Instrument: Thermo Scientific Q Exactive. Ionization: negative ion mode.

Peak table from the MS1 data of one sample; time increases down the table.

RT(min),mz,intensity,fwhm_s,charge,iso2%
6.42,182.921,1.1e5,5,-,-
6.42,132.982,5.6e4,58,-,-
6.42,140.998,4.2e4,4,-,-
6.42,199.009,2.2e4,31,-,-
6.42,255.197,1.8e4,41,-,-
6.42,253.144,1.6e4,10,-,-
6.42,144.030,1.6e4,25,-,-
6.42,113.036,1.5e4,10,-,-
6.43,220.996,6.8e4,56,-,-
6.43,160.070,1.8e4,46,-,-
6.43,227.092,1.7e4,10,-,-
6.43,315.181,1.6e4,8,-,-
6.44,97.931,1.7e4,16,-,-
6.45,232.975,8.8e4,95,-,-
6.45,216.900,3.2e4,22,-,-
6.45,404.970,1.9e4,38,-,-
6.45,347.171,1.8e4,40,-,-
6.45,199.061,1.8e4,94,-,-
6.45,156.928,1.6e4,22,-,-
6.45,243.087,1.4e4,5,-,-
6.46,148.906,7.3e4,7,-,-
6.46,159.939,7.0e4,97,-,-
6.46,202.029,5.1e4,48,-,-
6.46,123.036,3.0e4,5,-,-
6.46,121.074,2.7e4,26,-,-
6.46,149.046,2.1e4,60,-,-
6.46,158.910,1.5e4,4,-,-
6.46,112.004,1.4e4,8,-,-
6.47,182.922,7.8e4,3,-,-
6.47,106.025,2.6e4,9,-,-
6.47,163.061,2.3e4,55,-,-
6.47,102.020,2.3e4,89,-,-
6.47,91.030,2.0e4,16,-,-
6.47,86.025,1.6e4,30,-,-
6.47,492.990,1.6e4,23,-,-
6.47,158.090,1.5e4,4,-,-
6.48,133.051,8.8e4,13,-,-
6.48,256.996,6.2e4,62,-,-
6.48,146.046,5.5e4,21,-,-
6.48,313.910,2.0e4,110,-,-
6.48,230.103,1.5e4,4,-,-
6.48,186.113,1.5e4,15,-,-
6.49,88.004,6.9e4,89,-,-
6.49,119.077,4.3e4,8,-,-
6.49,122.025,4.2e4,58,-,-
6.49,215.010,1.6e4,8,-,-
6.49,469.029,1.6e4,10,-,-
6.49,97.041,1.5e4,18,-,-
6.50,94.005,1.5e4,109,-,-
6.51,114.936,9.7e4,4,-,-
6.51,123.035,2.3e4,23,-,-
6.51,172.106,2.0e4,117,-,-
6.51,91.030,1.8e4,12,-,-
6.51,167.046,1.7e4,19,-,-
6.53,201.113,7.3e4,9,-,-
6.53,334.896,4.3e4,107,-,-
6.53,179.035,2.4e4,13,-,-
6.53,141.042,1.8e4,10,-,-
6.54,228.932,1.2e5,254,-,-
6.54,181.014,5.4e4,10,-,-
6.55,83.001,5.3e4,6,-,-
6.55,187.905,4.2e4,81,-,-
6.55,116.072,1.9e4,98,-,-
6.56,144.916,3.8e4,91,-,-
6.57,440.886,1.7e4,66,-,-
6.57,229.072,1.5e4,20,-,-
6.57,227.093,1.4e4,19,-,-
6.58,273.917,1.5e4,37,-,-
6.58,299.259,1.4e4,3,-,-
6.61,105.019,3.0e4,9,-,-
6.62,294.904,5.3e4,197,-,-
6.62,263.114,2.0e4,21,-,-
6.62,188.101,1.7e4,12,-,-
6.62,294.179,1.5e4,10,-,-
6.63,121.039,3.1e4,4,-,-
6.63,140.999,1.8e4,9,-,-
6.63,189.040,1.6e4,74,-,-
6.65,83.001,5.6e4,22,-,-
6.65,244.963,1.6e4,50,-,-
6.66,105.955,3.9e4,14,-,-
6.66,134.895,2.7e4,47,-,-
6.66,112.004,1.4e4,19,-,-
6.68,255.197,1.7e4,113,-,-
6.68,115.007,1.6e4,44,-,-
6.69,182.922,2.5e4,9,-,-
6.71,157.872,1.5e4,4,-,-
6.72,166.023,2.9e4,20,-,-
6.74,157.872,1.8e4,4,-,-
6.74,135.030,1.6e4,11,-,-
6.75,141.070,1.0e5,4,-,-
6.75,121.039,3.5e4,7,-,-
6.75,180.030,1.5e4,32,-,-
6.75,229.144,1.4e4,9,-,-
6.76,123.036,2.4e4,17,-,-
6.76,126.936,1.5e4,24,-,-
6.77,182.922,2.7e4,11,-,-
6.77,191.108,2.0e4,147,-,-
6.77,141.000,1.6e4,7,-,-
6.77,179.056,1.4e4,18,-,-
6.78,173.082,8.1e4,117,-,-
6.82,157.872,1.7e4,7,-,-
6.82,269.249,1.6e4,13,-,-
6.83,180.041,1.5e4,31,-,-
6.83,227.129,1.5e4,19,-,-
6.84,145.014,2.5e4,56,-,-
6.84,247.938,1.8e4,106,-,-
6.86,121.039,3.0e4,10,-,-
6.86,183.984,1.5e4,35,-,-
6.87,121.074,2.3e4,17,-,-
6.87,92.025,1.5e4,72,-,-
6.88,182.922,3.1e4,15,-,-
6.88,209.949,1.7e4,46,-,-
6.88,116.007,1.4e4,20,-,-
6.89,83.001,5.0e4,4,-,-
6.89,105.955,4.0e4,18,-,-
6.90,83.049,5.4e4,28,-,-
6.90,88.988,1.4e4,14,-,-
6.90,108.022,1.4e4,36,-,-
6.91,121.073,4.3e4,6,-,-
6.91,120.987,4.2e4,8,-,-
6.91,430.390,2.2e4,123,-,-
6.91,163.076,2.0e4,153,-,-
6.92,140.962,6.3e4,4,-,-
6.93,245.895,7.9e4,46,-,-
6.95,120.020,1.9e4,133,-,-
6.97,139.023,1.4e4,50,-,-
6.99,157.872,2.1e4,11,-,-
6.99,140.993,1.7e4,17,-,-
7.00,402.359,1.5e4,6,-,-
7.01,217.108,2.8e4,12,-,-
7.02,165.038,1.6e5,127,-,-
7.02,117.929,3.0e4,52,-,-
7.02,123.035,2.5e4,6,-,-
7.02,220.991,1.7e4,72,-,-
7.03,140.962,5.8e4,6,-,-
7.03,241.145,1.4e4,11,-,-
7.04,159.030,2.1e4,72,-,-
7.04,158.009,1.6e4,36,-,-
7.05,141.041,1.6e4,26,-,-
7.05,154.087,1.5e4,65,-,-
7.07,164.042,7.5e4,112,-,-
7.07,105.955,4.3e4,28,-,-
7.07,123.036,2.6e4,12,-,-
7.07,91.030,2.1e4,21,-,-
7.08,161.936,2.1e4,45,-,-
7.08,225.113,1.6e4,21,-,-
7.08,127.051,1.5e4,19,-,-
7.08,179.056,1.4e4,3,-,-
7.08,119.062,1.4e4,12,-,-
7.10,141.035,2.6e4,20,-,-
7.11,97.041,1.5e4,25,-,-
7.11,113.036,1.5e4,33,-,-
7.12,326.188,2.2e4,77,-,-
7.12,163.988,1.6e4,47,-,-
7.13,217.108,2.7e4,5,-,-
7.13,182.922,2.5e4,5,-,-
7.13,167.016,2.0e4,83,-,-
7.13,186.085,1.5e4,20,-,-
7.14,114.936,9.8e4,30,-,-
7.14,121.039,3.5e4,18,-,-
7.16,184.919,1.4e4,28,-,-
7.17,197.014,1.4e4,53,-,-
7.19,216.880,1.4e4,11,-,-
7.23,158.090,1.4e4,17,-,-
7.24,205.160,1.9e4,106,-,-
7.24,158.956,1.5e4,9,-,-
7.26,141.070,1.1e5,5,-,-
7.28,162.049,1.9e4,49,-,-
7.28,200.174,1.5e4,18,-,-
7.28,97.041,1.4e4,17,-,-
7.29,114.936,8.1e4,2,-,-
7.29,121.039,3.1e4,4,-,-
7.29,312.172,2.5e4,115,-,-
7.29,123.036,2.4e4,7,-,-
7.29,179.056,1.4e4,12,-,-
7.30,118.994,4.4e4,49,-,-
7.30,120.988,4.2e4,11,-,-
7.32,244.906,2.0e4,119,-,-
7.32,153.092,1.7e4,109,-,-
7.33,339.200,2.1e4,128,-,-
7.33,92.034,1.8e4,61,-,-
7.33,253.145,1.4e4,8,-,-
7.35,197.049,1.5e4,59,-,-
7.38,121.039,3.1e4,4,-,-
7.38,199.009,1.5e4,46,-,-
7.38,158.956,1.4e4,22,-,-
7.38,294.179,1.4e4,17,-,-
7.39,114.936,9.3e4,6,-,-
7.40,217.108,3.0e4,17,-,-
7.41,103.040,1.5e5,10,-,-
7.41,168.013,4.3e4,93,-,-
7.41,182.922,3.0e4,27,-,-
7.41,123.035,2.3e4,4,-,-
7.41,132.038,2.1e4,43,-,-
7.42,121.039,3.4e4,7,-,-
7.42,106.025,2.0e4,64,-,-
7.42,121.014,1.4e4,37,-,-
7.46,114.936,8.9e4,14,-,-
7.46,103.025,3.9e4,103,-,-
7.46,322.967,1.4e4,4,-,-
7.48,123.036,2.6e4,27,-,-
7.48,379.197,1.5e4,4,-,-
7.49,98.967,1.7e4,83,-,-
7.51,91.030,2.1e4,60,-,-
7.52,83.001,5.0e4,25,-,-
7.52,118.994,4.4e4,40,-,-
7.52,105.955,3.9e4,11,-,-
7.52,74.033,1.8e4,61,-,-
7.53,154.940,1.5e4,103,-,-
7.55,203.930,1.4e4,25,-,-
7.56,217.108,3.0e4,11,-,-
7.56,219.007,1.4e4,23,-,-
7.57,162.960,1.5e5,253,-,-
7.58,154.051,1.8e4,68,-,-
7.60,108.022,1.4e4,9,-,-
7.61,247.082,1.5e4,20,-,-
7.62,121.039,3.4e4,10,-,-
7.63,103.040,1.5e5,5,-,-
7.65,121.073,5.0e4,49,-,-
7.65,115.007,1.9e4,65,-,-
7.67,402.359,1.4e4,6,-,-
7.68,158.090,1.4e4,35,-,-
7.69,103.040,1.5e5,11,-,-
7.69,83.001,4.9e4,15,-,-
7.69,217.108,3.4e4,12,-,-
7.69,83.050,1.7e4,2,-,-
7.69,239.129,1.6e4,19,-,-
7.70,114.936,9.2e4,4,-,-
7.70,102.020,1.6e4,27,-,-
7.71,140.993,1.4e4,2,-,-
7.73,186.077,1.4e4,17,-,-
7.74,155.108,1.9e4,97,-,-
7.74,315.181,1.7e4,19,-,-
7.74,244.963,1.5e4,8,-,-
7.75,141.035,2.4e4,16,-,-
7.77,129.031,1.5e4,115,-,-
7.78,93.009,1.7e4,169,-,-
7.79,118.023,4.8e4,48,-,-
7.79,362.960,1.6e4,9,-,-
7.79,219.007,1.6e4,22,-,-
7.79,97.041,1.4e4,11,-,-
7.81,124.984,5.3e4,114,-,-
7.81,121.073,4.5e4,8,-,-
7.81,120.988,3.3e4,16,-,-
7.81,150.921,1.6e4,15,-,-
7.82,121.039,3.4e4,7,-,-
7.85,105.955,4.3e4,16,-,-
7.87,122.025,3.6e4,27,-,-
7.88,121.039,3.7e4,13,-,-
7.90,283.029,1.4e4,20,-,-
7.91,363.203,2.0e4,120,-,-
7.91,197.014,1.4e4,27,-,-
7.91,418.326,1.4e4,14,-,-
7.92,140.963,1.3e5,4,-,-
7.92,114.936,9.1e4,7,-,-
7.92,109.030,1.5e4,21,-,-
7.93,105.955,4.3e4,5,-,-
7.93,168.067,1.7e4,145,-,-
7.93,183.984,1.5e4,40,-,-
7.93,338.999,1.4e4,10,-,-
7.94,103.040,1.5e5,9,-,-
7.94,106.025,1.8e4,17,-,-
7.95,158.127,1.9e4,142,-,-
7.95,137.072,1.8e4,132,-,-
7.95,158.956,1.4e4,4,-,-
7.96,204.913,1.7e4,114,-,-
7.97,83.049,4.4e4,17,-,-
7.97,119.077,3.9e4,17,-,-
7.97,250.940,1.9e4,74,-,-
7.98,119.062,1.4e4,9,-,-
7.98,74.033,1.4e4,19,-,-
7.99,159.894,1.8e4,12,-,-
7.99,434.948,1.6e4,10,-,-
8.00,188.939,5.8e4,169,-,-
8.02,105.955,5.8e4,18,-,-
8.02,206.950,2.5e4,131,-,-
8.02,402.359,1.5e4,9,-,-
8.05,299.150,1.5e4,37,-,-
8.05,269.249,1.5e4,43,-,-
8.08,127.051,1.5e4,13,-,-
8.09,148.970,1.5e4,51,-,-
8.10,122.025,3.6e4,6,-,-
8.10,123.036,3.1e4,15,-,-
8.10,180.067,1.5e4,20,-,-
8.13,347.171,1.9e4,167,-,-
8.15,273.917,1.8e4,64,-,-
8.16,121.039,3.6e4,5,-,-
8.18,83.001,5.6e4,15,-,-
8.19,122.025,3.8e4,10,-,-
8.19,225.995,1.7e4,57,-,-
8.20,121.039,3.4e4,3,-,-
8.20,156.912,1.5e4,9,-,-
8.22,299.150,1.5e4,13,-,-
8.25,83.049,5.2e4,8,-,-
8.25,119.077,4.4e4,9,-,-
8.25,390.294,1.9e4,120,-,-
8.25,227.129,1.7e4,91,-,-
8.25,434.948,1.5e4,17,-,-
8.26,287.150,1.6e4,41,-,-
8.26,315.181,1.6e4,35,-,-
8.26,213.113,1.4e4,33,-,-
8.26,97.041,1.4e4,12,-,-
8.26,203.930,1.4e4,21,-,-
8.26,92.025,1.4e4,17,-,-
8.27,334.922,1.6e4,13,-,-
8.28,156.067,1.6e4,24,-,-
8.28,239.129,1.6e4,36,-,-
8.29,346.260,1.6e4,89,-,-
8.29,159.030,1.4e4,27,-,-
8.30,148.906,6.2e4,18,-,-
8.30,105.955,6.1e4,7,-,-
8.30,157.872,3.0e4,69,-,-
8.30,184.919,2.0e4,56,-,-
8.30,245.139,1.9e4,56,-,-
8.30,271.119,1.8e4,68,-,-
8.31,83.001,6.2e4,10,-,-
8.31,224.803,4.9e4,72,-,-
8.31,440.886,2.1e4,49,-,-
8.31,98.967,1.6e4,32,-,-
8.31,88.012,1.4e4,5,-,-
8.31,287.114,1.4e4,10,-,-
8.32,169.850,2.3e4,57,-,-
8.32,349.187,2.1e4,39,-,-
8.32,260.122,2.0e4,13,-,-
8.32,154.051,1.8e4,37,-,-
8.32,121.014,1.6e4,46,-,-
8.32,184.968,1.5e4,59,-,-
8.32,244.963,1.4e4,4,-,-
8.32,463.012,1.4e4,4,-,-
8.33,217.108,4.5e4,75,-,-
8.33,121.039,3.3e4,11,-,-
8.33,257.103,1.9e4,112,-,-
8.33,194.989,1.7e4,102,-,-
8.33,237.974,1.7e4,10,-,-
8.33,150.921,1.7e4,13,-,-
8.33,310.878,1.5e4,3,-,-
8.33,361.187,1.4e4,4,-,-
8.33,405.213,1.4e4,6,-,-
8.34,115.004,9.5e4,21,-,-
8.34,139.040,2.0e4,24,-,-
8.34,186.113,1.7e4,20,-,-
8.34,222.915,1.7e4,9,-,-
8.34,142.925,1.5e4,47,-,-
8.34,326.188,1.4e4,5,-,-
8.35,83.049,5.7e4,5,-,-
8.35,119.076,5.3e4,5,-,-
8.35,226.801,2.4e4,21,-,-
8.35,223.028,2.4e4,51,-,-
8.35,318.974,1.7e4,43,-,-
8.35,152.043,1.4e4,4,-,-
8.36,105.955,5.1e4,4,-,-
8.36,243.160,1.5e4,12,-,-
8.36,339.200,1.4e4,5,-,-
8.37,123.036,3.0e4,20,-,-
8.39,182.922,4.7e4,22,-,-
8.39,191.092,3.2e4,50,-,-
8.40,105.955,6.5e4,2,-,-
8.40,121.074,2.0e4,12,-,-
8.40,155.108,1.5e4,19,-,-
8.40,178.973,1.5e4,10,-,-
8.41,163.061,1.8e4,79,-,-
8.41,156.912,1.6e4,15,-,-
8.42,157.872,3.2e4,26,-,-
8.45,121.039,3.7e4,3,-,-
8.45,202.029,3.0e4,46,-,-
8.46,217.836,3.2e4,54,-,-
8.46,102.020,1.6e4,16,-,-
8.46,109.030,1.6e4,12,-,-
8.47,146.054,1.9e4,71,-,-
8.47,112.004,1.5e4,3,-,-
8.47,237.972,1.4e4,8,-,-
8.48,226.801,2.1e4,24,-,-
8.48,139.015,1.9e4,75,-,-
8.48,213.113,1.5e4,12,-,-
8.48,123.946,1.5e4,51,-,-
8.48,139.051,1.4e4,9,-,-
8.48,227.129,1.4e4,5,-,-
8.50,148.906,6.6e4,7,-,-
8.50,237.975,2.1e4,43,-,-
8.50,247.938,1.7e4,16,-,-
8.51,322.967,2.4e4,49,-,-
8.51,215.129,2.2e4,67,-,-
8.51,98.966,1.5e4,5,-,-
8.52,123.858,1.5e4,35,-,-
8.53,121.039,4.0e4,5,-,-
8.53,136.892,1.5e4,5,-,-
8.54,98.949,1.5e4,10,-,-
8.55,182.922,3.9e4,26,-,-
8.55,144.024,1.7e4,4,-,-
8.55,186.077,1.6e4,51,-,-
8.55,96.930,1.6e4,26,-,-
8.55,144.030,1.4e4,15,-,-
8.56,148.906,6.1e4,3,-,-
8.56,160.061,1.8e4,102,-,-
8.56,197.049,1.6e4,38,-,-
8.57,140.072,1.7e4,59,-,-
8.58,156.912,1.8e4,11,-,-
8.58,125.024,1.6e4,28,-,-
8.58,186.085,1.5e4,23,-,-
8.59,225.994,1.5e4,28,-,-
